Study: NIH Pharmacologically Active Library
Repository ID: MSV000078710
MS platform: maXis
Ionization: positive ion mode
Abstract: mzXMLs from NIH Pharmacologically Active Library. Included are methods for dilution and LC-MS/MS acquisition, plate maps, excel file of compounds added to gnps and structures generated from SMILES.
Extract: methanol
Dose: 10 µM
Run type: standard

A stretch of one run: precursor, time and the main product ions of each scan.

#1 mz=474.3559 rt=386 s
151.1512 73
183.8355 71
189.0614 98
189.1381 100
198.1218 88
217.1073 96
247.1234 69
249.1455 83
258.9699 77
276.0779 83
285.8592 52
302.1601 90
306.8731 94
321.3381 92
345.1874 71
373.2474 65
379.2700 60
388.1510 56
394.8654 69
459.9755 65
471.2920 73
472.4810 56

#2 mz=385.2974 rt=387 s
87.8996 6
109.0682 7
115.0512 8
123.0768 8
145.0213 7
163.1423 7
181.0127 9
193.8558 6
220.9422 7
225.0436 8
250.1390 6
251.1568 6
255.1277 6
258.2175 8
289.0748 8
289.7554 9
293.1430 6
309.1904 7
319.1935 6
347.2165 6
379.7697 9
385.2924 100

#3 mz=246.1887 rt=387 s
103.0892 6
133.0804 5
138.0368 6
145.0812 6
157.0832 5
158.1051 5
174.0492 5
174.9457 7
176.1059 5
178.0685 6
201.1093 8
205.1130 5
214.1242 12
215.1307 13
216.1362 29
218.0348 6
218.1494 5
230.0574 6
230.1529 100
231.1602 42
232.1647 7
246.1855 79

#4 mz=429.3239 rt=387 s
119.9614 19
133.0689 20
145.0189 25
145.0860 20
161.0215 20
172.0150 22
191.0285 17
232.1057 29
252.9167 26
261.2069 25
276.9348 21
293.1941 22
298.9440 24
302.1875 19
304.8227 21
309.1958 29
311.2989 20
314.1042 19
352.1665 17
381.2101 23
395.4110 17
429.3194 100

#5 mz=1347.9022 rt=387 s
133.9842 2
409.9241 2
413.2796 2
439.2091 2
493.1430 3
519.2516 2
543.2422 2
631.9005 2
653.5309 3
663.4598 3
668.7092 2
684.8271 3
685.4343 100
686.2028 2
686.4412 47
687.4366 11
688.1437 2
688.4405 5
913.1669 2
998.2967 2
1053.2910 2
1059.3522 3

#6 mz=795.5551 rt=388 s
239.0952 58
286.1349 74
309.2343 82
339.1053 50
343.2116 68
344.8913 62
350.2903 64
366.1521 56
374.8021 74
375.2762 64
441.4728 76
452.7174 55
456.3922 62
465.7041 77
472.3291 70
473.0950 64
481.7578 53
515.7202 55
685.4430 100
720.1201 62
752.3859 53
793.4089 50

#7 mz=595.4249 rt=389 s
133.9866 12
205.0361 8
221.1512 15
230.2296 10
246.1105 11
246.8511 8
279.0222 12
280.8004 10
290.2843 9
309.2036 100
310.2092 39
311.2296 11
321.2024 8
328.2282 8
420.0114 12
443.1892 12
462.2147 9
475.2709 11
493.4041 8
522.0676 8
543.2471 10
555.3705 8

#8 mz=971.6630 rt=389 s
147.0827 5
226.9496 6
236.1623 6
239.1723 5
306.8974 5
307.1136 10
309.2024 20
310.2152 5
312.2588 9
374.1975 5
422.3355 6
460.2429 5
506.9533 6
519.6284 5
548.0170 5
548.3665 5
685.1868 6
685.4336 100
686.4398 59
687.2828 5
687.4451 22
688.5043 5

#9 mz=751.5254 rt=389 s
309.2045 12
310.8535 12
312.1884 10
341.2713 9
392.8784 10
419.2408 13
482.2430 10
506.2410 10
551.2927 10
563.4106 13
589.2391 10
599.7112 11
643.6119 11
685.3997 10
686.4159 10
710.3657 26
711.3869 15
712.3777 14
713.1142 10
747.0130 9
748.4335 12
751.5208 100

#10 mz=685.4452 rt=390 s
100.9783 87
134.1086 77
148.0909 82
236.0673 81
253.1383 73
295.8788 92
303.8609 79
327.0823 79
328.0297 85
332.8669 74
336.8550 84
345.2314 79
440.2111 77
447.2078 100
461.2735 76
481.1070 82
497.2985 92
553.5237 87
643.3389 74
645.6682 94
682.9279 79
683.4196 81

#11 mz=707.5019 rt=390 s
181.0823 43
209.1144 45
257.8978 41
306.9216 54
337.2789 42
355.9489 51
376.8624 41
431.4561 46
439.2033 100
476.7905 47
495.2612 72
496.2686 84
496.5388 48
512.1285 44
551.3355 96
552.3348 76
607.3862 69
608.3820 49
623.2001 43
663.4370 45
670.2437 44
704.9999 50

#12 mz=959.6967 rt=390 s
100.8543 28
122.0918 23
293.1395 49
297.1881 27
297.2390 89
298.2455 32
301.1504 27
376.2406 26
387.0848 24
393.1741 32
505.2605 24
515.7653 30
685.3271 31
685.4346 92
685.5199 23
686.4333 100
687.3972 25
710.7453 24
726.4630 24
728.8360 34
803.7205 26
848.3052 24

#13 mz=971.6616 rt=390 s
152.0676 13
259.0945 11
304.2912 14
305.1389 13
307.1679 10
309.2042 22
311.1165 12
311.2394 21
311.2648 14
355.8175 10
380.8759 15
400.8954 10
422.2371 11
593.7889 10
683.9575 14
685.4330 100
685.5408 10
686.4287 36
687.4277 17
688.2898 10
688.4338 11
704.4556 10

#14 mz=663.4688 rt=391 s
251.0446 7
307.1080 8
327.0776 24
328.0813 6
383.1396 38
384.1451 17
385.1421 2
439.2029 35
440.2065 19
441.2140 4
458.2327 3
481.2655 2
495.2643 45
496.2674 15
497.2734 2
551.3243 28
552.3303 12
553.3375 3
568.3339 2
607.3862 7
608.3917 7
663.4642 100

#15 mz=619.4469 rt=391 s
111.1146 52
163.0761 89
213.9484 55
214.0969 56
299.1400 67
320.0865 56
332.1772 74
355.2207 60
360.3935 53
437.2412 100
437.2839 55
455.3295 56
460.2096 67
471.2005 52
486.9261 59
507.0334 53
578.3943 81
594.1622 55
594.5989 62
596.8529 55
608.2999 48
609.5080 56

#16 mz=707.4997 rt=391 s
275.1391 21
281.1003 21
300.9120 21
325.8343 23
350.1709 28
380.7514 25
383.1358 20
409.8191 34
420.0069 22
431.8115 21
435.6955 22
437.5295 22
439.2060 58
495.2680 100
496.2766 27
497.2750 21
499.3232 22
543.1630 21
551.3210 36
571.9504 26
607.4026 24
663.4697 22

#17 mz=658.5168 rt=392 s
77.0460 26
117.0946 43
132.0925 25
133.0894 43
177.1162 20
200.1296 26
277.1268 22
320.8490 20
327.0783 71
373.1737 24
383.1449 28
393.0911 26
405.1881 24
406.9112 24
439.2069 73
457.1363 21
457.2256 21
495.2679 100
500.0706 21
500.8543 24
551.3246 39
607.3876 21

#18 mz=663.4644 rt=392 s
147.1191 6
251.0470 10
307.1103 12
308.1141 9
327.0775 49
328.0842 17
363.1758 8
383.1393 94
384.1408 26
385.1443 5
439.1381 5
439.2039 100
440.2074 33
488.5966 4
495.2652 98
496.2709 45
497.2675 7
551.3291 35
552.3302 13
607.3867 12
608.3951 12
663.4638 41

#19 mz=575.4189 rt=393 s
107.0900 5
128.9615 5
174.9878 4
182.9754 5
191.0642 4
203.0629 6
251.0842 3
298.9921 4
317.2939 4
358.3147 4
376.8662 4
393.2052 6
394.2014 4
394.7898 4
472.2078 4
481.8450 4
493.3373 4
517.3303 4
533.9026 3
555.1121 4
555.3372 4
575.4132 100

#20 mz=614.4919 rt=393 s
128.0184 52
128.9570 65
132.9931 56
133.0838 100
158.0951 61
177.1057 52
178.0286 53
202.9835 47
221.1374 52
252.8850 66
274.8652 45
281.2072 44
305.2502 45
337.1618 49
359.2307 45
362.8992 53
371.3613 45
406.7427 44
443.1299 53
443.7086 52
456.8853 44
473.3027 45

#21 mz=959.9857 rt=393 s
160.9431 22
208.1053 20
226.0718 21
270.2029 18
295.2252 19
296.2109 21
297.2379 37
298.1419 21
298.2418 24
299.2089 19
301.1434 27
551.3507 18
552.7980 18
588.4272 23
638.3859 20
685.4410 100
685.5042 23
686.4384 66
687.9346 25
688.4567 23
721.1564 19
826.5974 18

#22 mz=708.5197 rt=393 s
197.1143 24
247.2044 21
311.2921 24
327.0822 26
328.8087 24
355.2883 24
358.2808 23
361.3653 24
368.3434 24
381.2410 27
382.2560 22
383.1461 47
439.2019 84
493.2578 22
495.2704 100
496.2815 51
497.2767 26
548.0632 27
551.3256 37
607.3920 40
702.8769 29
706.5648 22

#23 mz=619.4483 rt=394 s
116.1083 55
168.9279 67
177.1165 63
232.9921 67
240.9146 60
265.1948 58
341.8710 45
345.3205 60
351.2336 44
361.1765 100
361.3278 49
363.2143 60
386.2006 48
424.2643 45
431.0721 51
431.7335 60
437.2470 44
447.3050 44
451.1184 47
461.1970 45
517.4666 49
528.1655 75

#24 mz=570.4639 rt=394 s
133.0824 46
145.0477 57
147.1213 58
177.1138 48
195.0604 43
208.9592 57
209.2556 51
221.9226 43
293.0273 53
301.1437 47
309.0280 55
309.2145 54
310.2117 55
311.2959 45
343.0901 49
354.2240 46
366.7657 66
368.3531 55
369.3532 100
416.0399 61
429.1238 46
522.2269 61

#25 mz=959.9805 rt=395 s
128.9548 26
180.1329 40
207.0446 35
242.1147 27
297.2386 58
298.1517 51
298.2392 28
299.1610 30
301.1417 28
305.1044 33
376.2641 44
376.8164 29
495.2757 28
605.5156 34
618.7419 28
667.5676 27
685.4393 100
687.4320 32
785.1920 35
833.6458 26
957.7482 26
957.9822 27

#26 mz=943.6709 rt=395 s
132.9791 20
155.0817 16
157.1008 18
278.2137 30
279.1852 18
281.0973 15
281.1374 16
286.2122 17
308.7902 16
309.1330 17
309.2030 15
407.3012 17
439.1844 18
478.8052 15
525.9221 15
663.4753 19
679.0273 15
685.4375 100
686.4514 45
687.4407 37
747.3793 15
783.8207 16

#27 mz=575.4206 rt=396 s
98.1031 8
109.1035 9
226.8897 9
279.1884 8
302.7207 8
317.7552 10
361.1802 12
369.1786 7
371.8373 13
393.2010 9
416.8114 6
434.3136 7
453.0141 8
459.1134 7
474.2518 8
477.1211 8
489.3803 7
502.0314 11
517.3126 8
530.2945 6
559.4069 8
575.4144 100

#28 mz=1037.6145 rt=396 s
159.1204 20
165.9456 12
168.1114 10
269.0755 10
332.8127 10
333.2049 12
340.8266 9
375.2498 18
375.2668 12
376.1521 11
376.2292 10
376.3156 18
377.2066 13
378.3144 11
520.3318 12
521.0994 9
597.9335 9
685.4380 100
686.1927 11
686.4193 24
688.4364 10
800.4460 11

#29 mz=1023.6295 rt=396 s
196.9859 16
355.0035 16
355.2848 18
356.2834 16
359.2537 23
361.1758 73
362.1824 24
363.1687 21
363.2370 17
364.1973 17
365.2692 17
466.2801 21
519.3489 16
623.1807 22
685.4340 100
685.5203 17
686.4319 41
687.4457 44
747.4265 17
755.3918 17
758.1404 22
836.7286 16

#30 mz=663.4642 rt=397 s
159.1162 3
251.0436 6
307.1084 5
308.1092 4
327.0778 29
328.0822 5
329.0914 4
363.1755 4
383.1401 50
384.1435 16
385.1474 4
439.2033 100
440.2060 20
441.2107 4
495.2643 73
496.2697 32
497.2597 6
551.3263 29
552.3320 11
607.3949 11
608.3862 4
663.4641 29

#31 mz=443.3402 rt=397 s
107.9713 72
131.0857 79
133.0918 63
151.1412 91
169.1348 77
176.0056 81
178.0526 65
189.0174 100
194.8907 65
209.0942 77
209.1259 70
271.1132 74
284.9241 68
288.8785 75
325.6584 91
347.8212 75
352.6722 98
354.1801 89
357.9682 67
358.1339 82
403.1846 70
427.0685 72

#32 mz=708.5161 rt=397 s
150.9333 24
195.1325 17
226.9488 22
266.8729 17
330.7497 24
355.2208 23
383.1394 31
439.1967 44
439.8766 17
440.2026 20
457.6898 16
495.2581 100
496.2630 33
497.2513 17
529.0574 17
551.3260 42
552.3380 23
567.2148 16
597.3687 18
607.3852 29
608.3942 20
609.7834 18

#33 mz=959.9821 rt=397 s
213.1632 22
293.1702 19
295.1512 18
296.1596 22
297.2369 23
298.2733 19
306.3396 21
366.8683 19
386.8811 19
425.7287 25
438.9463 17
514.2160 17
587.8095 18
606.2941 23
683.5255 19
685.4371 100
685.8221 21
686.4412 33
687.4159 23
688.4379 18
771.7031 18
886.6165 22

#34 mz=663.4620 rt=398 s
148.1176 3
251.0470 22
307.1082 6
327.0805 36
328.0826 8
363.1733 7
364.1584 4
383.1377 75
384.1426 29
385.1531 6
439.2025 95
440.1358 3
440.2057 26
441.1985 4
495.2664 100
496.2699 25
497.2690 11
498.2702 3
551.3293 33
552.3354 12
607.3885 9
663.4630 7

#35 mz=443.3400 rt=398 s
47.9738 42
84.0904 38
119.0867 38
129.1583 37
196.9105 33
261.1232 53
262.0537 46
266.0381 30
291.0172 39
315.7503 33
322.6593 35
324.2056 34
338.2264 46
345.6625 32
352.6775 100
354.6773 47
355.7877 33
362.8426 34
400.9196 30
403.2030 51
424.3872 34
435.2972 55

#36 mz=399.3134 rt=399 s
52.9823 10
82.1109 11
129.9852 13
139.0067 10
146.1043 9
164.8807 11
191.1386 11
218.0114 9
233.0649 10
240.7972 16
262.0472 10
264.0467 11
264.8545 11
266.1647 10
276.0678 10
287.0279 9
311.1343 10
317.2799 10
352.6748 12
353.1833 15
372.2250 9
399.3077 100

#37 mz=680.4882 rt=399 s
107.9714 16
147.9941 17
176.1113 16
327.0803 25
364.3417 20
383.1429 15
384.1289 19
389.2460 17
413.2635 16
439.1990 51
464.2237 17
495.2573 100
496.2679 44
551.3246 31
552.3352 32
553.3295 18
607.3895 52
608.3962 19
665.4618 19
677.1924 16
677.4227 21
678.4694 17

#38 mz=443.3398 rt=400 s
102.9560 10
119.0825 14
147.1166 11
174.0783 12
220.1681 9
232.0515 10
244.0077 11
262.0475 11
278.0725 11
283.2138 9
291.0752 10
298.7449 12
311.0153 14
328.0519 9
345.0065 14
349.6653 10
352.6782 43
353.1788 18
354.1869 9
395.1584 11
400.0995 12
443.3345 100

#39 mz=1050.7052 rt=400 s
68.0094 9
104.1286 9
194.1139 9
219.1504 10
224.2236 10
238.1794 9
276.1198 8
291.0379 10
296.8181 11
368.0097 11
384.4624 10
388.2467 100
389.2482 24
390.3267 11
391.2749 11
393.2300 10
685.4330 20
686.4256 11
686.4907 9
718.6693 9
741.0421 9
877.6566 9

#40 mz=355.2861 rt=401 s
73.9696 91
99.0616 74
109.0995 98
111.0771 86
123.1057 91
146.1021 100
160.1415 19
165.9996 88
166.0843 30
173.0322 60
174.0889 37
228.1358 93
237.1086 79
241.1898 95
270.1936 88
271.2218 84
300.1432 67
302.2364 91
319.9911 84
321.2098 100
322.7026 81
346.1609 51

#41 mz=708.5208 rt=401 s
100.0764 20
250.1646 20
297.1028 20
307.1140 24
327.0784 22
383.1335 40
389.0458 24
439.1977 29
440.1992 31
440.2657 29
441.2310 20
495.2706 91
496.2545 60
497.2717 21
501.0336 23
551.3191 31
552.3217 58
555.5728 20
600.6529 20
607.3903 100
608.3922 51
663.4539 29

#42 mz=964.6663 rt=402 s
218.9147 8
281.1509 11
301.1426 12
301.1889 17
302.2082 16
303.2014 9
304.2941 10
305.2124 8
305.2472 9
331.7500 10
343.9093 9
416.2148 13
531.8499 10
608.3895 9
620.6747 8
648.9607 9
685.4318 100
686.4379 72
687.4439 22
708.7263 12
726.7807 10
749.4201 8

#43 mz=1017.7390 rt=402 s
114.8465 11
135.1295 13
151.0876 12
173.0714 13
245.1874 11
261.9283 12
318.9167 15
355.2860 100
355.3264 18
356.0471 11
356.2890 63
365.1783 14
371.1587 12
444.2042 11
575.0927 13
605.3300 13
683.9326 12
685.4355 34
686.4429 21
687.4504 11
812.5935 12
900.9221 13

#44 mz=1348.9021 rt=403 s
685.4357 100
686.4382 46
687.4414 14
688.4366 3
726.4613 2

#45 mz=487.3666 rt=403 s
161.1325 9
177.1057 8
222.9227 7
241.1275 7
241.2017 7
271.9757 7
279.9736 11
340.8373 7
360.0347 8
365.1586 7
365.2195 7
370.7593 8
371.2462 7
383.1826 6
390.3219 7
405.1987 7
425.3098 6
468.1855 6
473.3069 8
484.3559 7
485.3711 13
487.3599 100

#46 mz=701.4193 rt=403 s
173.1182 65
220.9361 50
226.9554 82
247.9371 79
290.1382 58
293.0611 59
304.9407 52
310.1938 55
311.2358 58
320.8882 48
339.9193 64
363.1115 64
366.1405 55
430.8815 50
457.1789 47
576.3619 55
595.3417 62
612.7357 53
626.9020 100
682.9315 62
683.4056 52
686.4476 77

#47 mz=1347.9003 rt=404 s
608.3842 2
685.3391 2
685.4348 100
686.4384 38
687.4424 13

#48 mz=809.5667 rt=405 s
102.0893 59
104.9119 59
150.1226 57
150.1397 80
207.0988 71
221.1315 66
235.0989 56
263.0920 100
264.9937 66
303.2194 51
356.7981 57
364.2617 59
419.1957 64
553.5190 67
592.2670 69
600.3836 54
648.2956 61
664.3055 57
666.2946 54
719.3564 64
752.2875 73
783.4523 60

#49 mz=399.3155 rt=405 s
60.9325 50
119.0845 66
147.1164 50
148.8961 66
179.1537 76
192.1552 53
197.0948 57
224.1428 47
233.0466 49
238.1452 68
244.1441 50
269.0166 63
278.0844 72
302.2462 49
312.1917 100
313.1701 63
315.0114 66
325.2994 81
326.1148 44
345.6679 62
347.2313 49
394.1179 53

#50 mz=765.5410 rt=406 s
197.0083 33
228.1236 36
236.9797 42
245.0127 39
307.2567 40
352.0846 38
434.7410 35
440.9338 64
471.3264 35
479.8727 60
503.2675 36
531.3218 32
538.7568 36
552.3307 35
569.3267 34
665.3171 33
674.3727 39
682.4493 52
685.4434 100
686.4252 72
745.3787 51
758.0309 39

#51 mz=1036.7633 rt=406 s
107.9714 8
220.9334 6
286.2765 6
310.7062 6
318.3871 6
333.1469 6
346.9794 6
365.9391 6
371.2159 6
374.1938 7
374.3019 100
375.1728 6
375.2209 6
375.2442 9
375.3053 35
376.3186 6
377.2183 6
377.4193 6
620.3371 6
685.4357 18
687.4030 6
971.2476 6

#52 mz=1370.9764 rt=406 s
354.2952 17
402.8987 20
495.2632 31
495.3292 16
496.2551 15
543.1312 17
550.4893 19
551.3265 38
552.3308 17
560.4761 17
607.3918 48
608.3976 18
631.3657 21
663.4525 100
664.4564 80
665.4625 29
667.4493 16
685.4334 28
702.3658 17
708.5350 25
709.5210 29
1107.3484 19

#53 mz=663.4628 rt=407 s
147.1167 8
251.0439 11
307.1088 15
308.1212 3
327.0769 53
328.0814 8
329.0877 2
383.0579 2
383.1403 93
384.1425 18
385.1452 3
439.2010 100
440.2071 44
441.2081 8
495.2654 85
496.2685 30
497.2702 6
551.3257 40
552.3282 13
553.3237 2
607.3892 18
608.3873 7

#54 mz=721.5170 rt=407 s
153.0483 5
172.9375 5
253.7117 4
327.0821 5
383.1374 5
439.1754 5
439.2077 7
440.2205 6
484.5091 6
495.2651 12
496.2815 8
527.3098 5
551.3188 5
635.4724 5
655.3991 4
664.5001 4
685.0923 5
685.4337 100
685.5455 6
688.0805 5
688.9109 6
721.5071 86

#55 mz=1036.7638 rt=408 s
83.0187 7
99.0673 8
128.9501 6
250.1797 6
293.1360 7
340.2569 7
367.9325 9
370.3263 6
374.3003 100
374.3704 8
375.2360 7
375.3040 43
377.1691 8
378.1848 7
421.2436 7
423.0675 6
494.1598 7
602.4576 6
685.4314 35
686.4332 15
748.4217 7
848.1946 7

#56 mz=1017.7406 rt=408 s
132.0536 8
221.7741 8
226.9464 9
230.1055 9
274.1726 9
335.2895 12
344.9133 8
352.3181 10
355.2800 100
355.3707 11
356.2214 23
356.2849 19
357.2768 9
372.1632 10
537.3848 9
551.3387 8
645.6577 8
681.0557 9
685.4327 30
686.4427 20
687.4584 15
723.8310 8

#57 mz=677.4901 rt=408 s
71.9802 8
147.1095 8
147.1332 11
163.1142 11
310.9057 9
327.0794 14
363.1667 15
364.3336 8
383.1389 32
384.1504 13
414.7493 8
439.2021 61
440.2074 16
495.2624 100
496.2702 27
518.4442 9
551.3300 76
552.3320 18
607.3867 19
608.4044 9
663.4526 13
666.8738 9

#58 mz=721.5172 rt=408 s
158.9646 6
235.0652 7
383.1338 11
439.2000 10
440.2226 10
448.5174 5
451.8916 5
495.2618 8
496.2693 12
567.8214 6
570.6040 5
607.3874 7
609.4047 5
614.5153 6
634.1885 6
644.4242 5
664.4555 5
678.2018 5
683.4001 5
685.4308 100
686.4326 8
714.4799 5

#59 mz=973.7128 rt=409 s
134.1201 10
135.0066 10
161.0617 10
268.2009 13
309.1292 9
310.2673 9
311.1549 9
311.2559 100
312.2584 15
313.2234 19
313.2517 9
314.2627 9
442.3510 9
450.9021 9
506.7196 10
527.4742 8
624.3878 9
684.0142 9
685.4272 86
686.4359 21
687.4366 10
814.6126 8

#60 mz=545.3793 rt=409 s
173.0762 86
190.0969 57
196.8404 77
212.8435 64
216.0437 91
219.1587 20
241.0718 50
250.8665 70
261.2549 68
342.2680 75
350.1410 25
352.9286 66
445.2861 100
447.3506 64
499.3764 77
517.1173 91
518.3491 64
537.4955 68
543.3345 86
543.4041 68
543.4598 57

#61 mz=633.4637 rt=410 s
234.9982 4
268.9481 3
279.2348 3
320.8206 3
338.8231 3
343.2373 4
346.7937 4
358.0360 4
364.0376 3
388.8528 4
427.2989 4
437.2303 3
437.2565 4
479.8767 3
493.1208 4
520.6948 5
528.2840 5
530.2071 3
547.2016 4
624.6120 4
631.0702 5
633.4549 100

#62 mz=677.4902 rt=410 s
135.0044 11
250.1673 10
277.0076 10
307.0962 10
307.1214 11
356.0691 12
383.1376 48
394.2245 10
439.1993 52
440.2066 23
495.2669 100
496.2663 43
498.0922 10
507.2891 12
523.1911 10
551.3269 63
552.3243 20
607.3816 23
608.3890 17
648.3716 10
663.4660 15
665.5629 11

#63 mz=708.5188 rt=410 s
102.0913 22
166.0712 24
260.7824 20
287.2537 21
289.9247 21
361.6643 18
414.7941 19
439.1994 26
495.2673 100
496.2660 38
497.2794 24
551.3204 61
552.3248 77
593.4785 18
607.3929 69
608.3889 47
663.4305 18
664.4599 29
683.1041 20
687.4681 18
688.4777 20
701.3845 19
